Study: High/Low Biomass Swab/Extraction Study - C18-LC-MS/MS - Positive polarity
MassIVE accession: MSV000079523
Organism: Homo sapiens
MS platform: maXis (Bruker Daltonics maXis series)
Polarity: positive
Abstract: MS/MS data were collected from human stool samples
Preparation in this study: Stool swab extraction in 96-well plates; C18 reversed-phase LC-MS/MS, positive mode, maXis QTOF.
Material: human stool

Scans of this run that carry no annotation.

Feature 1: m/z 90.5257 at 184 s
MAJOR: 79.016 79.518 85.522 87.502 88.023. MINOR: 90.528.

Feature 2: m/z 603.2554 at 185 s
MAJOR: 261.110 365.136 366.142. MINOR: 259.134 262.111 268.111 272.343 272.973 273.973 289.110 296.749 309.966 323.082 337.099 340.078 362.190 376.071 392.265 401.183 413.058 429.823 438.040 453.851 463.136 488.214 509.569 543.827 544.559.

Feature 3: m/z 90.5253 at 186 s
MAJOR: 76.518 79.017 88.023 90.523. MINOR: 79.059 81.521 86.274.

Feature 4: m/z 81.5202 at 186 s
MAJOR: 79.019 79.034 79.046. MINOR: 78.995.

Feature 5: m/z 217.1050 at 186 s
MAJOR: 81.073 97.987 100.015 105.035 105.078 116.007 119.079 121.103 125.056 127.049 131.851 158.082 158.926 169.995 171.083 172.101 176.931 179.003 179.999 183.112 184.006 191.107 194.048 194.946 195.045 201.124 213.010 217.102.

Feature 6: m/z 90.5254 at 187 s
MAJOR: 79.019 87.003 88.021. MINOR: 88.073.

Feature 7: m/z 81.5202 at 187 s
MAJOR: 79.019 79.521 80.015.

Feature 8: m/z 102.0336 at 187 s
MAJOR: 79.017 88.023 97.029. MINOR: 84.959 86.940 89.019 91.028 100.032.

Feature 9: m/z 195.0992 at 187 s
MAJOR: 109.962 116.001 124.084 135.087 136.067 137.052 147.958 148.976 154.118 166.075 169.972 170.975 176.015 176.112 195.101. MINOR: 180.015.

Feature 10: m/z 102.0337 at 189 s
MAJOR: 79.016 88.023 97.028. MINOR: 79.089 84.008 84.957 99.898 100.038.

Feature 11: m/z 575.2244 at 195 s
MAJOR: 105.033 149.058 233.077 261.108 337.107 337.169 365.134 366.139 367.278 462.019 493.058 528.291 532.191. MINOR: 213.977 262.112 262.950 263.119 303.088 310.951 338.104 339.106 357.859 367.142 407.056 451.072 504.599 506.436 518.996.

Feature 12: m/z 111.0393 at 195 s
MAJOR: 87.010 88.020 97.029 100.015.

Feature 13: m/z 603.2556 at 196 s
MAJOR: 227.052 258.078 261.113 262.111 319.916 337.096 352.038 365.133 365.200 366.145 367.145 377.143 400.212 501.397 516.521 560.316 590.469. MINOR: 215.025 246.917 264.128 271.091 301.004 348.028 372.041 404.983 437.054 478.101 496.946.

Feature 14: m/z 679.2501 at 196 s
MAJOR: 337.105 365.137 366.140. MINOR: 243.101 338.106 367.150.

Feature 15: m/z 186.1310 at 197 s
MAJOR: 84.962 85.044 95.084 98.985 110.014 116.975 121.971 125.984 127.094 143.995 144.996 145.101 145.130 145.991 162.008 163.117 164.118 166.052 167.111 175.050 181.131 182.026.

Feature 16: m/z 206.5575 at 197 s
MAJOR: 84.956 105.033 105.055 120.969 125.987 133.084 160.993 162.038 165.115 165.990 177.058 195.054 195.135 204.052. MINOR: 163.030 182.977 197.020.

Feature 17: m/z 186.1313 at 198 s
MAJOR: 84.956 98.062 99.059 105.035 105.979 111.080 123.115 125.987 127.033 127.095 129.015 139.105 143.011 143.999 145.102 146.114 153.051 153.070 158.144 162.009 163.118 164.118 168.110 175.082 176.080 178.845 180.017 181.123.

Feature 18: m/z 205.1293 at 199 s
MAJOR: 205.130. MINOR: 88.074 94.071 101.059 105.032 123.060 141.983 144.064 150.984 158.004 158.082 159.975 160.174 164.995 165.095 165.970 170.976 178.120 181.019 183.020 185.078 186.047 186.957 193.095 194.977 195.049 195.074 196.128.

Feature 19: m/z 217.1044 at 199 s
MAJOR: 105.034 105.053 157.054 168.069 176.933 178.019 178.080 194.946 195.048 195.110 203.953 207.054 217.105. MINOR: 77.942 84.958 106.032 134.944 137.131 158.079 160.985 163.118 174.099 179.998 181.000 181.083 197.013.

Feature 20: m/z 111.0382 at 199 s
MAJOR: 79.017 88.024 91.026 96.004 97.028 98.952 99.015.

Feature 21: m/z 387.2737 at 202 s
MAJOR: 79.024 110.072 119.088 179.003 190.870 205.128 206.123 206.148 207.100 207.120 209.882 215.110 227.079 230.070 243.084 246.050 259.079 273.138 285.185 311.863 317.049 318.204 330.005 346.132 347.139 362.811 384.901 385.291.

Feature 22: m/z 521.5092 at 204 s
MAJOR: 172.101 177.980 181.091 199.037 233.208 247.096 261.115 275.106 289.132 291.030 292.317 312.021 327.244 337.105 338.116 364.893 365.140 368.105 423.094 431.461 433.073 461.195 489.485 498.481 499.530 499.658 507.990 519.803.

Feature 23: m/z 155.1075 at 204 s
MAJOR: 83.089 97.985 100.035 105.031 109.101 110.106 112.906 123.036 125.096 129.103 137.105 142.985 143.066 144.083.

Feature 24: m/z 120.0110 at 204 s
MAJOR: 84.963 90.022 97.035 102.021 106.032 120.012. MINOR: 109.025.

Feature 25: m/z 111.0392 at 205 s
MAJOR: 79.019 88.002 88.026 97.028 97.058 98.028 99.010 109.027. MINOR: 99.031.

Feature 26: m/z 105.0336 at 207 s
MAJOR: 104.532 105.005 105.032 105.066.

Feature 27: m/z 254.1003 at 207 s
MAJOR: 87.040 105.032 117.070 144.979 153.878 158.023 163.072 166.991 171.142 172.099 173.101 177.010 179.103 183.146 184.071 194.087 195.095 197.006 211.058 214.012 232.079 235.118 236.110 237.223 239.154 254.103. MINOR: 226.238 240.999.

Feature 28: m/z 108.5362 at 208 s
MAJOR: 86.025 88.024 97.025 97.993.

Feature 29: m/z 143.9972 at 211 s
MAJOR: 75.026 79.022 82.945 84.959 85.048 99.078 102.972 103.954 105.025 121.967 122.017 125.097 135.004 139.000 144.000. MINOR: 122.043 131.961.

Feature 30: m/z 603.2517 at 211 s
MAJOR: 160.989 197.129 211.061 221.129 253.110 261.110 267.048 269.003 309.064 335.269 337.099 354.130 355.111 365.133 366.142 399.067 458.083 483.586 503.157 510.026 535.807 535.991 545.199 551.102 569.460 597.417 600.083 601.301.

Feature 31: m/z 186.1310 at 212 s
MAJOR: 145.102 162.008 163.113 164.117 180.014 186.130. MINOR: 98.007 99.061 101.063 103.060 115.969 121.068 125.031 125.099 127.091 128.098 132.155 141.957 145.933 151.109 161.966 163.004 167.073 167.966 170.054 181.131 181.943 182.125.

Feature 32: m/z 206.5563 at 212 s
MAJOR: 86.067 99.019 105.033 118.089 125.987 139.977 141.978 149.080 153.974 160.993 164.970 167.014 179.007 181.059 182.018 184.951 184.997 188.971 190.083 195.051 197.006 204.055. MINOR: 178.120 179.127 187.923 188.073 195.079 200.059.

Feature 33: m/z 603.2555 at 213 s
MAJOR: 144.066 194.777 215.089 261.110 265.137 298.186 337.105 346.117 365.135 366.137 366.167 378.906 427.974 570.470 601.647. MINOR: 255.094 275.987 292.154 323.217 358.943 409.056 417.058 418.871 441.258 450.072 498.037 505.564 545.069.

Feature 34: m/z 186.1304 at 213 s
MAJOR: 76.032 84.960 99.063 105.030 123.043 125.991 127.093 129.949 132.958 138.958 141.962 142.050 143.956 143.997 145.101 146.034 147.081 159.061 160.995 162.003 163.115 164.044 164.113 165.039 169.037 173.065 181.123 186.132.

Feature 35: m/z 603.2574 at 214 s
MAJOR: 261.109 365.138 366.139. MINOR: 151.082 227.172 261.077 262.105 337.107 387.217 389.075 418.892 434.443 435.098 453.804 472.955 495.104 495.215 500.770 517.032 523.522 535.444 540.595 562.035 567.151 578.180 589.015 592.829 594.543.

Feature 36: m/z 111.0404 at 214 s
MAJOR: 79.022 88.022 96.007 97.030 97.047 99.011 101.047. MINOR: 97.078.

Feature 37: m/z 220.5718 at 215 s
MAJOR: 101.945 105.031 106.038 126.107 132.972 143.992 160.994 161.991 163.073 176.023 178.998 179.021 180.065 194.969 197.010 198.956 209.065 210.069 215.029. MINOR: 99.100 125.091 180.942 186.102.

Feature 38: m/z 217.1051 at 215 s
MAJOR: 91.051 105.034 105.094 135.925 154.911 159.109 159.968 162.097 179.005 188.852 193.058 195.048 197.013 217.103. MINOR: 87.092 108.089 131.908 131.963 135.127 160.993 178.006 193.951 194.941 198.188 201.079 212.027 212.065 215.049.

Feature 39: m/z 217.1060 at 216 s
MAJOR: 77.037 105.033 151.978 185.049 193.119 195.051 198.149 204.054 205.048 211.834 217.104. MINOR: 81.000 88.011 95.084 111.084 115.977 124.006 134.942 145.010 153.090 157.071 159.061 160.992 161.991 176.023 185.103 194.935 205.088.

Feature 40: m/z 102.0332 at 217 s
MAJOR: 79.018 84.961 88.023 100.031. MINOR: 97.029 99.979.

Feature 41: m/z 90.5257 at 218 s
MAJOR: 79.019 88.021. MINOR: 79.061.

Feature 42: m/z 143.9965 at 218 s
MAJOR: 84.964 92.027 97.997 104.005 121.971 122.020 122.050 125.098 125.987 131.961 136.062. MINOR: 125.060.

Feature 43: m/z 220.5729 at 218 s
MAJOR: 97.064 97.098 97.993 99.043 105.035 106.037 115.917 134.935 136.076 140.919 160.992 162.011 178.099 178.997 180.944 182.991 197.007 204.050 209.010 209.064 218.071. MINOR: 107.038 110.083.

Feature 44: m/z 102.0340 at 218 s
MAJOR: 79.017 88.023 97.026. MINOR: 75.009 82.021 82.938 88.048 91.000 91.030 91.043 91.956 92.048 97.119 100.033.

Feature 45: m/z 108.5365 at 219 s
MAJOR: 77.995 87.007 97.026 106.036.

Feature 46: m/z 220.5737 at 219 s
MAJOR: 105.033 107.042 115.999 156.034 160.995 177.008 178.150 182.999 186.900 197.012 197.048 202.047 206.045 208.054 209.063 215.052 216.971 217.059. MINOR: 98.991 135.002 179.001 196.041 202.143 203.133 205.011 211.096 215.017.

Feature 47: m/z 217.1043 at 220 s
MAJOR: 105.032 126.961 178.994 190.108 195.051 204.058 207.020 211.030 215.031 217.106. MINOR: 91.054 106.032 118.081 133.967 140.073 156.103 158.077 158.938 160.988 172.093 175.082 178.827 183.105 195.018 198.031 205.119 207.054 210.960.

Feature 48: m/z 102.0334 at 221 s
MAJOR: 79.018 88.023 89.025 97.028. MINOR: 83.001 84.958 91.026 100.030.

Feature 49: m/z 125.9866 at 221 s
MAJOR: 84.958 97.031 102.031 102.969 112.993 115.009 115.041 125.984.

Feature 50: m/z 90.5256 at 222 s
MAJOR: 79.019 81.518 88.025 88.530 90.528. MINOR: 82.992.

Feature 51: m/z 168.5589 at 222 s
MAJOR: 84.934 84.959 102.021 105.034 105.076 107.961 109.064 109.106 116.964 125.982 126.985 127.980 136.945 138.990 139.051 139.110 144.943 146.037 148.990 150.045 150.987 151.089 155.059 157.016 158.042 167.003 167.047. MINOR: 166.052.
